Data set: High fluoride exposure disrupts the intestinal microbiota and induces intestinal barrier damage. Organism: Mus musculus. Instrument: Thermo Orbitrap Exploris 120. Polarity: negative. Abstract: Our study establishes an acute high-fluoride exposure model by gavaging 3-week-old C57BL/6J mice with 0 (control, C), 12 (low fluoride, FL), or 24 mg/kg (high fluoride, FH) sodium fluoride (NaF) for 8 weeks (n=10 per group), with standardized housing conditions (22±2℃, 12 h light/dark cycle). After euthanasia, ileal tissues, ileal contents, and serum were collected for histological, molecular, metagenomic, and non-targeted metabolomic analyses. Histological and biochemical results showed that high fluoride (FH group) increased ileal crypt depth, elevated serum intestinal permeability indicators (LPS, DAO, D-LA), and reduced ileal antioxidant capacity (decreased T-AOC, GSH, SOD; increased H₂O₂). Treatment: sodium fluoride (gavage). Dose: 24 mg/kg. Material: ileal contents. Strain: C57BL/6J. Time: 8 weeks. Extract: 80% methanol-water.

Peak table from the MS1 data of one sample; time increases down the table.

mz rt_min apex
445.295 5.36 8.5e5
491.300 5.36 6.4e5
390.272 5.36 5.1e5
435.274 5.37 2.4e6
316.778 5.37 8.3e5
459.293 5.37 7.3e5
671.336 5.37 6.4e5
733.288 5.38 1.3e6
279.160 5.38 1.2e6
325.184 5.38 1.2e6
456.274 5.38 5.8e5
193.035 5.38 4.6e5
498.190 5.38 1.2e6
291.196 5.38 4.5e5
449.290 5.38 4.9e5
117.928 5.39 3.1e6
578.326 5.39 1.5e6
495.296 5.39 8.6e5
192.928 5.39 7.2e5
639.411 5.39 1.9e6
476.278 5.40 1.0e6
487.327 5.40 2.4e6
458.290 5.41 2.2e6
581.310 5.41 9.7e5
339.165 5.41 6.0e5
623.416 5.41 4.3e5
315.253 5.41 9.0e5
444.332 5.41 5.8e5
115.920 5.42 3.6e6
564.330 5.42 3.0e6
424.306 5.42 1.3e6
297.207 5.42 8.3e5
447.311 5.42 7.0e5
558.216 5.42 5.3e5
729.257 5.43 3.0e6
285.206 5.43 1.7e6
87.064 5.43 5.0e5
569.220 5.43 9.2e5
599.319 5.43 6.5e5
117.928 5.44 3.6e6
400.215 5.44 2.0e6
723.379 5.44 1.9e6
427.261 5.44 1.5e6
492.762 5.44 1.4e6
492.278 5.44 1.1e6
861.588 5.44 1.1e6
517.311 5.44 6.6e5
218.852 5.44 4.6e5
857.595 5.44 1.7e6
805.558 5.44 1.7e6
459.272 5.44 1.5e6
509.220 5.44 1.4e6
87.065 5.44 1.3e6
591.135 5.44 1.2e6
595.384 5.44 1.1e6
539.215 5.44 1.0e6
510.184 5.44 9.1e5
87.176 5.44 6.2e5
819.554 5.44 5.6e5
520.302 5.44 5.5e5
727.514 5.44 5.4e5
524.277 5.44 4.5e5
509.288 5.45 7.6e5
371.199 5.45 5.7e5
907.595 5.45 5.4e5
799.571 5.45 4.7e5
474.262 5.45 1.4e6
552.126 5.45 6.0e5
493.354 5.45 5.7e5
537.215 5.45 5.6e5
115.920 5.46 3.8e6
612.329 5.46 8.2e5
422.257 5.46 5.1e5
733.288 5.46 6.3e5
487.305 5.46 4.3e5
539.322 5.47 1.8e6
441.300 5.47 6.5e5
395.198 5.47 5.8e5
494.361 5.47 2.2e6
580.327 5.47 1.2e6
626.332 5.47 1.1e6
494.294 5.47 4.5e5
609.364 5.48 3.7e6
538.353 5.48 1.0e6
347.199 5.48 4.3e5
485.326 5.48 6.1e5
579.316 5.48 4.2e5
636.260 5.49 1.6e6
787.395 5.49 5.8e5
371.254 5.49 2.4e6
554.301 5.49 7.2e5
91.003 5.50 3.4e6
558.306 5.50 5.6e5
910.616 5.50 1.8e6
471.179 5.50 6.4e5
510.185 5.51 8.8e5
539.215 5.51 8.5e5
87.176 5.51 6.8e5
707.545 5.51 6.0e5
393.137 5.51 5.1e5
969.665 5.51 1.7e6
677.299 5.51 1.3e6
492.762 5.51 1.3e6
591.353 5.51 9.2e5
688.908 5.51 5.5e5
857.595 5.52 3.8e6
819.553 5.52 3.2e6
87.065 5.52 2.2e6
685.504 5.52 2.1e6
907.595 5.52 1.0e6
520.302 5.52 7.9e5
607.348 5.52 5.2e5
886.653 5.52 4.5e5
571.347 5.52 4.4e5
591.135 5.52 2.4e6
701.498 5.52 2.4e6
781.561 5.52 2.2e6
805.558 5.52 1.8e6
552.126 5.52 9.1e5
454.279 5.52 8.5e5
214.859 5.52 8.0e5
345.183 5.52 7.1e5
489.215 5.52 5.9e5
799.571 5.52 5.1e5
458.290 5.52 4.6e5
435.274 5.52 2.8e6
795.649 5.52 8.1e5
531.203 5.52 7.8e5
409.132 5.52 7.5e5
655.345 5.52 6.4e5
516.149 5.52 4.5e5
470.048 5.52 4.2e5
389.269 5.53 2.8e6
459.272 5.53 2.4e6
601.468 5.53 5.5e5
699.379 5.54 7.8e5
440.279 5.55 7.2e5
337.238 5.55 1.5e6
415.281 5.55 7.7e5
318.206 5.55 6.1e5
295.140 5.56 7.6e5
653.389 5.56 4.5e5
406.295 5.56 4.2e5
452.277 5.56 8.2e5
501.321 5.57 2.2e6
615.317 5.57 1.3e6
495.364 5.57 6.3e5
619.421 5.57 9.5e5
361.238 5.57 8.5e5
604.293 5.57 5.0e5
504.369 5.58 3.3e6
611.379 5.58 7.4e5
621.364 5.58 5.0e5
383.352 5.58 4.8e5
540.331 5.59 3.5e6
638.278 5.59 8.5e5
481.307 5.59 7.8e5
277.144 5.59 5.3e5
649.343 5.60 1.3e6
389.254 5.60 7.2e5
394.295 5.60 4.3e5
91.004 5.60 2.7e6
518.221 5.60 8.3e5
411.147 5.60 6.1e5
432.069 5.61 5.8e5
608.489 5.61 4.9e5
339.215 5.61 4.2e5
623.379 5.61 3.3e6
371.152 5.61 3.0e6
469.295 5.61 1.5e6
390.126 5.61 1.1e6
384.311 5.61 9.0e5
419.158 5.61 8.6e5
354.149 5.61 5.9e5
617.332 5.61 5.8e5
771.310 5.61 5.6e5
434.066 5.61 5.6e5
699.380 5.62 3.8e6
117.928 5.62 3.2e6
647.343 5.62 1.1e6
467.279 5.62 9.2e5
579.389 5.62 6.6e5
458.290 5.62 5.6e5
341.244 5.62 1.5e6
439.269 5.62 7.8e5
606.509 5.62 5.9e5
297.733 5.62 4.5e5
577.374 5.63 2.4e6
565.337 5.63 1.0e6
291.196 5.63 7.4e5
483.322 5.63 1.4e6
589.337 5.63 4.7e5
199.851 5.64 6.2e5
447.311 5.65 2.3e6
493.316 5.65 1.8e6
547.236 5.65 4.4e5
561.327 5.65 7.3e5
552.203 5.66 5.8e5
464.305 5.66 5.4e5
396.311 5.66 4.4e5
675.283 5.67 1.0e6
553.338 5.67 6.8e5
173.926 5.67 6.0e5
601.337 5.67 1.0e6
530.301 5.68 1.4e6
581.332 5.68 1.4e6
640.255 5.68 1.1e6
612.260 5.68 3.0e6
480.307 5.68 5.6e5
153.868 5.69 2.8e6
469.295 5.69 2.2e6
101.934 5.69 3.7e6
117.928 5.69 3.5e6
456.068 5.69 2.6e6
363.214 5.69 1.9e6
155.865 5.69 1.7e6
378.149 5.69 1.5e6
341.232 5.69 1.1e6
593.477 5.69 7.8e5
420.092 5.69 7.6e5
460.062 5.69 7.3e5
613.444 5.69 6.1e5
478.293 5.69 5.5e5
699.593 5.69 5.5e5
424.155 5.69 5.4e5
393.157 5.69 5.4e5
693.386 5.69 4.5e5
557.441 5.70 1.8e6
364.248 5.70 6.1e5
495.077 5.70 5.1e5
623.379 5.70 6.3e5
70.150 5.70 5.5e5
761.538 5.70 5.3e5
927.582 5.71 6.6e5
542.220 5.71 1.6e6
603.352 5.71 5.7e5
699.336 5.71 5.7e5
101.934 5.72 3.5e6
731.273 5.72 2.7e6
70.150 5.72 9.1e5
667.324 5.72 4.9e5
610.504 5.72 1.4e6
529.300 5.72 9.2e5
566.345 5.72 9.1e5
637.394 5.73 1.3e6
408.311 5.73 3.7e6
508.236 5.73 9.7e5
462.126 5.73 4.2e5
443.155 5.74 9.8e5
379.203 5.74 9.4e5
355.204 5.74 7.7e5
451.286 5.74 5.2e5
419.152 5.74 7.8e5
429.297 5.74 6.4e5
483.312 5.74 4.9e5
725.395 5.74 4.9e5
101.934 5.74 3.2e6
190.928 5.74 7.3e5
373.044 5.75 5.0e5
295.736 5.75 4.7e5
339.253 5.76 1.5e6
383.243 5.76 1.0e6
501.321 5.77 1.3e6
577.301 5.77 8.4e5
475.306 5.77 8.0e5
297.733 5.77 5.8e5
117.928 5.77 3.2e6
455.315 5.77 1.8e6
507.217 5.77 7.4e5
407.291 5.77 3.2e6
607.150 5.77 8.2e5
605.153 5.77 8.0e5
355.227 5.77 6.3e5
617.368 5.77 5.6e5
625.343 5.78 1.8e6
569.176 5.78 6.5e5
563.210 5.78 6.4e5
512.298 5.78 6.1e5
341.211 5.78 5.6e5
571.172 5.78 4.5e5
480.288 5.78 1.8e6
478.293 5.78 1.3e6
207.836 5.78 9.7e5
447.309 5.78 7.8e5
542.242 5.78 7.5e5
560.007 5.78 6.4e5
447.168 5.78 4.2e5
217.853 5.79 1.7e6
753.566 5.79 7.4e5
910.622 5.79 7.3e5
889.629 5.79 6.7e5
407.188 5.79 6.5e5
558.010 5.79 6.1e5
241.793 5.79 5.2e5
233.154 5.79 1.6e6
118.927 5.79 1.5e6
540.205 5.79 1.5e6
495.098 5.79 1.3e6
194.905 5.79 1.2e6
371.152 5.79 6.1e5
116.933 5.79 4.6e5
696.421 5.79 4.4e5
510.252 5.80 3.3e6
701.607 5.80 1.7e6
489.285 5.80 1.5e6
763.553 5.80 1.5e6
697.418 5.80 1.4e6
388.252 5.80 1.1e6
736.518 5.80 1.1e6
438.170 5.80 7.6e5
343.248 5.80 6.4e5
479.318 5.80 5.9e5
588.466 5.80 5.6e5
74.311 5.80 5.6e5
950.667 5.80 5.2e5
165.019 5.80 4.7e5
463.288 5.80 4.4e5
380.165 5.80 3.9e6
98.939 5.80 2.7e6
818.590 5.80 1.6e6
462.078 5.80 1.4e6
653.510 5.80 1.3e6
279.766 5.80 1.3e6
506.221 5.80 7.7e5
705.529 5.80 6.5e5
591.462 5.80 6.3e5
446.302 5.80 5.7e5
419.152 5.80 5.4e5
602.445 5.80 5.4e5
949.663 5.80 5.2e5
453.197 5.80 4.5e5
436.282 5.80 4.4e5
438.198 5.80 4.2e5
91.003 5.81 2.4e6
617.476 5.81 1.6e6
406.295 5.81 1.6e6
277.770 5.81 1.3e6
493.200 5.81 1.1e6
695.418 5.81 6.5e5
601.409 5.81 5.3e5
574.453 5.81 4.9e5
433.217 5.81 4.8e5
378.264 5.81 4.4e5
566.345 5.81 3.1e6
422.107 5.81 2.3e6
529.300 5.81 1.4e6
205.839 5.81 1.0e6
320.230 5.81 9.8e5
577.374 5.81 6.8e5
583.457 5.81 5.5e5
699.415 5.81 4.9e5
649.412 5.81 4.3e5
469.294 5.82 7.0e5
638.276 5.82 6.8e5
573.451 5.82 5.4e5
633.363 5.82 4.8e5
443.173 5.82 4.8e5
100.929 5.82 4.4e5
317.211 5.83 3.4e6
426.267 5.83 1.3e6
591.353 5.83 1.2e6
445.173 5.83 9.0e5
313.238 5.83 8.3e5
537.327 5.83 1.2e6
561.327 5.83 6.0e5
407.279 5.83 4.4e5
440.280 5.84 3.8e6
464.279 5.84 6.2e5
345.243 5.84 2.4e6
454.053 5.84 6.2e5
456.050 5.84 5.9e5
373.044 5.84 4.2e5
329.188 5.85 6.9e5
412.110 5.85 6.0e5
457.210 5.86 5.9e5
321.243 5.86 3.5e6
499.306 5.86 2.6e6
553.226 5.86 7.2e5
100.936 5.86 5.6e5
614.142 5.86 4.9e5
567.352 5.86 1.9e6
406.295 5.86 4.8e5
593.369 5.87 4.2e5
334.238 5.88 7.4e5
453.284 5.88 3.4e6
607.348 5.88 7.0e5
284.223 5.89 3.7e6
408.274 5.89 6.0e5
173.926 5.89 6.9e5
687.519 5.89 6.8e5
295.736 5.89 6.1e5
316.778 5.90 7.3e5
465.285 5.91 2.5e6
343.227 5.91 2.2e6
651.358 5.91 9.4e5
297.733 5.91 7.7e5
505.300 5.92 1.7e6
314.139 5.93 8.8e5
677.298 5.93 9.5e5
91.003 5.94 1.9e6
